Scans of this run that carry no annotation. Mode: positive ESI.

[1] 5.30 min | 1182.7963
m/z|int
115.0881|20
169.1322|21
183.1493|49
211.1422|48
226.1185|100
323.1718|22
340.1620|24
354.1789|24
367.2353|23
410.2356|32
436.2517|36
437.2530|18
453.2452|22
473.2408|21
511.2840|22
566.3259|20
572.3264|22
578.2977|19
624.3692|24
862.4823|26
911.4893|26
1143.6405|27

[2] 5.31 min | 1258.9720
m/z|int
183.1482|42
184.1502|18
197.1311|20
211.1450|25
226.1180|100
268.1653|26
322.1790|18
323.1768|26
327.1660|18
340.1625|18
410.2386|31
436.2587|49
437.2599|20
453.2619|27
511.2901|21
550.3416|20
566.3226|18
572.3230|18
697.3661|21
911.4911|27
912.5037|33
1143.6417|25

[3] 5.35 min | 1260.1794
m/z|int
115.0895|18
141.1016|21
169.0966|23
183.1509|57
198.1260|50
211.1442|49
226.1185|100
227.1210|18
268.1662|34
299.2068|18
323.1734|43
363.1677|22
410.2392|34
436.2555|42
453.2430|26
480.3177|25
566.3254|32
578.3404|18
598.3008|18
624.3741|19
911.4979|32
1143.6384|21

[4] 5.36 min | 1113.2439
m/z|int
115.0864|16
169.0956|21
183.1499|36
197.1285|13
198.1222|21
211.1433|30
212.1509|12
226.1183|100
227.1223|16
268.1662|22
282.1832|12
309.1555|12
323.1726|25
327.1639|23
340.1622|18
367.2345|13
410.2424|15
436.2527|27
453.2417|15
624.3711|19
677.3966|12
911.4911|12

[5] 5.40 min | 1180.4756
m/z|int
115.0899|14
183.1496|45
198.1227|13
207.1133|17
211.1440|39
226.1196|100
227.1174|15
268.1609|15
323.1705|19
324.2261|14
340.1626|25
354.1794|17
367.2303|14
410.2369|18
436.2567|17
453.2371|16
470.2420|14
549.3294|19
598.2989|14
862.4708|24
889.5333|15
1144.6522|16

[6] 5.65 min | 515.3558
m/z|int
156.0699|6
232.9976|6
236.1120|7
247.1205|10
257.9701|6
258.0219|8
261.0240|19
269.1727|100
270.1696|6
272.9977|6
313.2133|6
344.0788|7
363.8933|6
370.0009|6
370.1719|7
378.9202|6
387.9512|6
396.8841|7
413.0256|8
428.1653|8
438.9251|6
474.0406|6

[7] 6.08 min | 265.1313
m/z|int
102.9677|3
151.0300|4
155.0370|4
159.0301|3
165.0042|3
167.0245|4
175.0326|2
197.0976|3
208.9013|3
211.1016|18
212.1053|8
223.0909|3
224.0998|2
229.0743|3
229.1147|17
243.1165|2
247.1216|57
247.1841|3
249.1270|3
265.1324|100

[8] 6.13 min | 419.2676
m/z|int
211.0991|15
229.1111|19
247.1215|61
248.1313|5
265.1314|100
266.1362|13
267.1389|4
283.1423|11

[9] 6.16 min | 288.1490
m/z|int
84.9633|9
134.9240|7
153.0037|6
181.0539|6
187.0535|5
201.0562|6
210.9414|6
211.1004|23
228.9420|6
229.1106|21
231.9648|6
247.0785|6
247.1210|100
265.1336|71
266.1365|15
273.1797|5
283.1416|19
284.1347|5
285.1482|6

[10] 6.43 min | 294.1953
m/z|int
95.1015|5
97.0254|4
100.9986|5
131.0007|28
135.0026|6
149.0122|27
149.0381|4
167.0235|40
185.0319|6
201.1800|5
223.0484|12
239.1310|19
240.1351|5
257.1438|19
258.1466|5
275.1538|100
276.9359|4
277.1600|6

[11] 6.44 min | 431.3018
m/z|int
112.0282|23
121.0351|7
131.0024|52
149.0103|35
167.0231|69
183.1738|6
203.1123|29
223.0485|95
227.0396|8
239.1293|14
257.1422|20
257.2139|11
275.1541|100
276.1554|20
293.1628|35
294.1964|33
311.1794|7
331.1776|68
332.1792|7
333.1821|5
349.1899|70
350.1928|15

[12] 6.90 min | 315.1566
m/z|int
134.9981|5
135.0787|5
149.0572|12
155.0459|7
165.0685|5
170.9972|5
207.0706|5
213.1153|6
221.1183|6
230.8828|6
233.1054|7
239.1311|14
257.1437|23
258.1433|7
271.0997|6
275.1522|100
276.1592|10
277.1355|5
291.1260|13
293.1616|47
294.1635|9
311.1732|14

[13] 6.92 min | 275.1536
m/z|int
99.9883|1
111.0142|2
148.0970|1
149.0237|2
149.0479|1
151.1354|1
159.0351|2
169.0523|1
173.0455|1
179.1425|1
188.1167|1
218.0866|1
223.0988|1
224.1622|1
239.1323|30
240.1310|3
241.1292|2
257.1406|24
258.0963|2
258.1461|5
275.1521|100

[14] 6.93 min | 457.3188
m/z|int
239.1324|15
257.1423|21
275.1531|100
276.1573|17
277.1863|7
293.1632|51
294.1699|6
311.1742|5

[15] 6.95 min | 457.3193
m/z|int
239.1324|11
257.1444|20
275.1535|100
276.1565|13
277.1863|5
293.1633|42
294.1667|7
311.1770|7

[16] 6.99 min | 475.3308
m/z|int
239.1309|18
257.1422|17
258.1453|6
275.1528|100
276.1572|6
293.1640|33

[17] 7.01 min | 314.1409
m/z|int
131.0027|6
133.9712|5
135.1142|5
149.0600|8
166.9761|6
176.0918|6
178.9770|5
239.1306|18
253.0923|5
257.1432|38
258.1479|5
274.1196|7
275.1504|100
276.1559|7
277.1930|6
291.1226|6
293.1660|35
293.2073|6
294.1730|7
295.1645|5
309.1326|5
311.1714|12

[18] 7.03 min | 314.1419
m/z|int
101.9862|4
105.0350|9
116.9754|6
131.9844|4
151.0253|5
173.0401|4
176.9709|5
177.0059|4
179.0574|5
239.1306|12
240.1333|4
249.0629|4
257.1414|17
258.0499|5
269.0815|13
271.1062|9
275.1527|100
276.1581|9
291.1244|7
293.1637|58
294.1662|9

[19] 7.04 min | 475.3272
m/z|int
239.1313|12
257.1429|22
257.1968|5
269.0650|4
275.1518|100
276.1546|17
293.1642|38
311.1716|7
457.3267|8

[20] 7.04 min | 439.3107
m/z|int
185.0580|5
219.0902|5
227.1998|4
239.1246|13
240.1349|4
241.9808|5
242.9997|4
257.1427|31
258.0448|8
269.0405|4
275.1519|100
275.3347|5
276.1555|7
291.7115|5
293.1635|32
294.1717|6
295.1720|8
306.9297|4
311.1768|18
377.2384|4
413.0521|4
419.1786|4

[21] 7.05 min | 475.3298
m/z|int
162.0567|5
205.0312|4
239.1316|15
257.1409|12
275.1543|100
276.1552|7
291.1295|4
293.1616|32
311.1743|5
345.1183|5
353.0094|4
378.8780|4
389.0028|4

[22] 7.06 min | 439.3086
m/z|int
84.9593|5
136.0153|5
158.0694|5
203.1486|5
211.0160|6
219.1780|5
219.1951|5
239.1323|17
240.1241|5
257.1436|15
258.1428|6
271.0407|4
272.0292|5
275.1513|100
293.1638|32
301.1287|5
311.1821|8
338.2011|4
353.1645|5
381.1721|5
431.9900|4
437.1912|5

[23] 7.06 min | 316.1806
m/z|int
105.0052|5
136.9182|5
151.9724|4
157.0715|6
157.1226|5
177.0548|4
183.1342|7
223.0399|7
239.1286|21
257.1423|36
260.1256|4
275.1544|100
275.1980|4
276.1586|21
293.1631|49
294.1696|7
295.1736|5
309.1389|4

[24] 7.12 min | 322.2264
m/z|int
95.0838|10
103.0213|5
112.0289|20
112.1263|6
112.9975|5
114.0232|6
118.9955|6
131.0018|31
149.0126|47
150.0186|13
153.0043|11
167.0230|37
185.0309|8
186.0351|5
223.0515|29
267.1632|29
285.1731|29
294.1141|5
301.1670|6
303.1832|100
304.1880|26
305.1958|7

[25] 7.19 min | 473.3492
m/z|int
112.0280|13
131.0014|41
149.0115|38
167.0262|22
211.2056|7
217.1267|57
223.0481|78
224.0534|7
226.1356|7
267.1616|26
285.1704|46
285.2448|18
289.1669|7
303.1834|100
304.1928|12
321.1952|14
322.1877|7
322.2276|72
322.7324|15
359.2110|46
360.2153|9
377.2223|44

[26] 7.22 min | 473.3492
m/z|int
95.0854|7
112.0290|18
131.0023|16
149.0116|13
167.0252|33
185.0333|6
217.1277|57
223.0493|76
226.1335|7
267.1655|15
285.1745|21
285.2428|13
303.1848|100
304.1869|17
321.1941|22
322.2260|47
322.7248|18
359.2105|53
360.2125|11
377.2192|50
378.2299|9
473.3516|7

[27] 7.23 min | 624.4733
m/z|int
217.1278|13
223.0515|5
303.1857|6
322.2265|23
322.7276|8
325.2354|100
326.2387|9
359.2107|8
540.0092|5
622.0311|45

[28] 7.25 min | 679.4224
m/z|int
267.1659|7
285.1760|21
286.1740|5
303.1866|100
304.1870|28
321.1969|16
322.1974|7
341.2013|20
342.2013|5
359.2100|50
360.2121|11
375.2517|26
376.2487|7
377.1790|6
377.2242|18
395.1913|8
433.2440|5
551.3916|6
569.4089|23
570.4106|10
587.4071|6
588.4171|5

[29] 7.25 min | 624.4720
m/z|int
217.1272|7
303.1857|5
322.2274|10
322.7305|6
325.2354|100
326.2404|10
477.9912|4
540.0079|13
558.0161|4
622.0297|86

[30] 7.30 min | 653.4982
m/z|int
180.0998|5
194.1168|11
325.2364|100
326.2396|17
351.2510|68
352.2552|15
353.2561|4

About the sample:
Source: Homo sapiens
Acquired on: maXis
Extract: methanol-water (4:1)
Clinical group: healthy
Material: breast milk
Method: positive ESI, C18 RP-UPLC, maXis Impact, 10 uL injection
Keywords: breast milk, GNPS, SEED CMI
